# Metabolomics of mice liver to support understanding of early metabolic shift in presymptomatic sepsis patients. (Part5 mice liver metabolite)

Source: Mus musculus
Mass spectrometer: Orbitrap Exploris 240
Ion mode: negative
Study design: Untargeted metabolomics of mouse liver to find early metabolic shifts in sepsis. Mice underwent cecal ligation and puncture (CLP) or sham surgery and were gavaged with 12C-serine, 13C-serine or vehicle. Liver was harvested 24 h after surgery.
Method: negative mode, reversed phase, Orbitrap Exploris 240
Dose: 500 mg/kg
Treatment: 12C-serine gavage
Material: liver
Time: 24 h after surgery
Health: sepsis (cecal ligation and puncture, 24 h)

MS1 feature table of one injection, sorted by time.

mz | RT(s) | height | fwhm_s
417.208 | 545 | 4.9e4 | 3
152.978 | 545 | 4.2e4 | 11
508.135 | 545 | 3.9e4 | 3
592.091 | 545 | 3.9e4 | 3
544.819 | 545 | 3.8e4 | 19
444.166 | 545 | 3.8e4 | 3
458.862 | 545 | 3.7e4 | 31
355.849 | 545 | 3.4e4 | 9
385.163 | 546 | 4.0e4 | 7
398.887 | 546 | 3.4e4 | 20
204.018 | 546 | 4.9e4 | 76
541.824 | 546 | 3.9e4 | 16
231.871 | 546 | 3.8e4 | 26
102.933 | 547 | 7.0e4 | 3
443.332 | 548 | 1.9e5 | 3
542.249 | 548 | 8.6e4 | 3
522.192 | 548 | 6.5e4 | 3
532.220 | 548 | 9.1e4 | 4
136.906 | 548 | 3.4e4 | 18
188.888 | 548 | 3.3e4 | 7
293.179 | 549 | 4.8e4 | 5
520.161 | 549 | 3.6e4 | 3
793.691 | 549 | 3.6e4 | 5
187.889 | 549 | 3.3e4 | 10
474.192 | 549 | 3.3e4 | 5
557.202 | 549 | 1.1e5 | 4
567.158 | 549 | 6.9e4 | 3
598.780 | 549 | 3.8e4 | 4
231.939 | 549 | 3.3e4 | 16
489.214 | 550 | 1.8e5 | 4
506.205 | 550 | 1.0e5 | 4
635.145 | 550 | 5.1e4 | 3
191.932 | 550 | 4.9e4 | 31
407.879 | 550 | 3.4e4 | 25
463.890 | 551 | 4.7e4 | 14
406.122 | 551 | 4.5e4 | 6
165.844 | 551 | 4.0e4 | 9
527.808 | 551 | 3.3e4 | 5
127.942 | 551 | 4.5e4 | 8
200.859 | 551 | 4.0e4 | 5
302.874 | 551 | 3.7e4 | 11
132.923 | 551 | 3.6e4 | 4
416.150 | 552 | 5.0e4 | 7
141.913 | 552 | 4.9e4 | 13
271.228 | 552 | 4.1e4 | 9
305.870 | 552 | 3.9e4 | 15
217.872 | 552 | 3.4e4 | 22
89.941 | 552 | 3.2e4 | 14
309.857 | 553 | 3.7e4 | 33
121.923 | 553 | 3.7e4 | 41
212.921 | 553 | 3.6e4 | 6
131.944 | 553 | 3.5e4 | 9
403.849 | 553 | 3.3e4 | 9
330.899 | 553 | 3.2e4 | 9
133.907 | 553 | 1.4e5 | 12
164.836 | 553 | 6.0e4 | 18
393.894 | 553 | 5.6e4 | 124
308.864 | 553 | 5.0e4 | 74
557.871 | 553 | 3.9e4 | 14
251.938 | 553 | 3.5e4 | 6
744.785 | 553 | 3.2e4 | 28
102.934 | 554 | 8.4e4 | 13
619.767 | 554 | 5.0e4 | 136
483.792 | 554 | 4.0e4 | 22
672.780 | 554 | 4.0e4 | 8
149.004 | 554 | 3.9e4 | 37
426.829 | 554 | 3.8e4 | 54
520.162 | 555 | 7.5e4 | 5
654.806 | 555 | 3.5e4 | 32
343.893 | 555 | 3.3e4 | 21
709.991 | 555 | 1.8e5 | 3
421.078 | 555 | 1.5e5 | 4
373.204 | 555 | 1.5e5 | 3
410.098 | 555 | 1.3e5 | 3
699.962 | 555 | 1.1e5 | 3
418.130 | 555 | 1.1e5 | 5
510.133 | 555 | 9.4e4 | 4
564.061 | 555 | 7.3e4 | 3
470.075 | 555 | 5.8e4 | 4
490.132 | 555 | 4.2e4 | 3
500.104 | 555 | 4.2e4 | 3
101.981 | 555 | 4.2e4 | 59
711.994 | 555 | 4.1e4 | 3
189.940 | 555 | 3.7e4 | 17
372.207 | 555 | 3.2e4 | 3
480.103 | 556 | 9.9e4 | 4
431.107 | 556 | 8.3e4 | 4
701.960 | 556 | 5.0e4 | 4
461.178 | 556 | 4.1e4 | 3
357.922 | 556 | 3.7e4 | 43
363.883 | 557 | 3.6e4 | 11
84.991 | 557 | 3.3e4 | 7
133.907 | 557 | 1.5e5 | 7
754.739 | 557 | 5.8e4 | 22
452.923 | 557 | 5.0e4 | 36
474.781 | 557 | 5.0e4 | 51
204.897 | 557 | 4.6e4 | 16
544.818 | 557 | 4.0e4 | 45
203.074 | 557 | 4.0e4 | 25
309.174 | 557 | 3.5e4 | 12
388.890 | 557 | 3.4e4 | 20
154.974 | 557 | 3.4e4 | 11
239.067 | 557 | 3.3e4 | 4
250.145 | 558 | 9.1e4 | 4
260.916 | 558 | 4.4e4 | 33
406.862 | 558 | 3.7e4 | 19
756.740 | 558 | 3.6e4 | 18
223.902 | 559 | 1.0e5 | 18
371.291 | 559 | 7.3e4 | 3
476.831 | 559 | 5.2e4 | 11
489.825 | 559 | 4.1e4 | 119
576.862 | 559 | 3.9e4 | 16
221.842 | 559 | 3.4e4 | 10
624.707 | 559 | 4.0e4 | 32
793.690 | 559 | 3.8e4 | 8
657.749 | 560 | 4.3e4 | 132
130.984 | 561 | 3.6e4 | 22
152.978 | 561 | 3.4e4 | 9
233.890 | 561 | 3.3e4 | 34
325.907 | 562 | 4.3e4 | 38
690.750 | 562 | 3.9e4 | 3
678.797 | 563 | 3.3e4 | 7
214.926 | 563 | 3.3e4 | 14
219.951 | 563 | 9.9e4 | 18
361.166 | 564 | 7.4e4 | 3
159.887 | 564 | 4.3e4 | 15
616.768 | 564 | 4.0e4 | 15
492.195 | 565 | 7.8e4 | 10
378.157 | 565 | 7.1e4 | 3
556.720 | 565 | 3.6e4 | 7
180.919 | 565 | 3.3e4 | 9
482.166 | 565 | 9.8e4 | 10
679.705 | 565 | 3.8e4 | 4
165.844 | 565 | 3.5e4 | 6
505.173 | 565 | 3.4e4 | 7
471.115 | 566 | 1.1e5 | 8
539.103 | 566 | 1.0e5 | 6
675.078 | 566 | 7.4e4 | 5
607.090 | 566 | 6.7e4 | 5
529.147 | 566 | 5.9e4 | 7
384.874 | 566 | 3.8e4 | 17
410.162 | 566 | 1.2e5 | 7
461.160 | 566 | 1.0e5 | 7
484.163 | 566 | 6.0e4 | 8
541.824 | 566 | 4.5e4 | 8
147.939 | 566 | 4.2e4 | 31
288.936 | 566 | 3.4e4 | 4
220.896 | 567 | 8.4e4 | 51
189.858 | 567 | 6.3e4 | 103
172.894 | 568 | 5.5e4 | 87
617.046 | 568 | 3.4e4 | 4
573.332 | 568 | 2.1e5 | 4
238.858 | 568 | 5.1e4 | 30
102.934 | 569 | 7.7e4 | 10
124.891 | 570 | 3.5e4 | 17
519.778 | 570 | 3.4e4 | 12
202.929 | 571 | 3.6e4 | 3
550.799 | 571 | 3.6e4 | 16
171.947 | 571 | 3.6e4 | 21
507.876 | 571 | 3.5e4 | 26
617.358 | 572 | 1.3e5 | 4
348.839 | 572 | 4.1e4 | 9
398.887 | 572 | 3.9e4 | 6
339.807 | 572 | 6.0e4 | 139
256.921 | 572 | 3.9e4 | 9
223.901 | 574 | 1.1e5 | 10
219.845 | 574 | 5.8e4 | 62
464.803 | 574 | 3.5e4 | 25
661.384 | 574 | 8.0e4 | 3
666.060 | 574 | 5.7e4 | 14
156.895 | 574 | 3.6e4 | 11
271.874 | 574 | 3.4e4 | 15
102.933 | 576 | 6.6e4 | 5
330.899 | 576 | 3.8e4 | 26
466.796 | 576 | 3.2e4 | 5
705.411 | 576 | 5.4e4 | 4
576.862 | 576 | 4.6e4 | 27
464.163 | 576 | 3.4e4 | 9
266.896 | 577 | 3.7e4 | 24
414.851 | 578 | 3.5e4 | 4
538.825 | 578 | 3.4e4 | 8
541.824 | 578 | 3.9e4 | 11
327.906 | 578 | 3.3e4 | 11
417.850 | 579 | 3.7e4 | 13
223.951 | 579 | 3.7e4 | 33
102.957 | 579 | 3.6e4 | 7
223.902 | 580 | 1.1e5 | 9
219.951 | 580 | 1.1e5 | 13
102.933 | 580 | 6.4e4 | 4
100.953 | 580 | 3.2e4 | 5
793.690 | 580 | 3.8e4 | 15
200.859 | 581 | 6.3e4 | 3
220.945 | 581 | 3.2e4 | 11
146.884 | 582 | 3.8e4 | 26
292.883 | 582 | 3.8e4 | 18
219.951 | 582 | 1.2e5 | 4
404.954 | 582 | 3.3e4 | 11
294.880 | 583 | 4.0e4 | 35
669.749 | 583 | 3.6e4 | 4
468.816 | 583 | 3.5e4 | 9
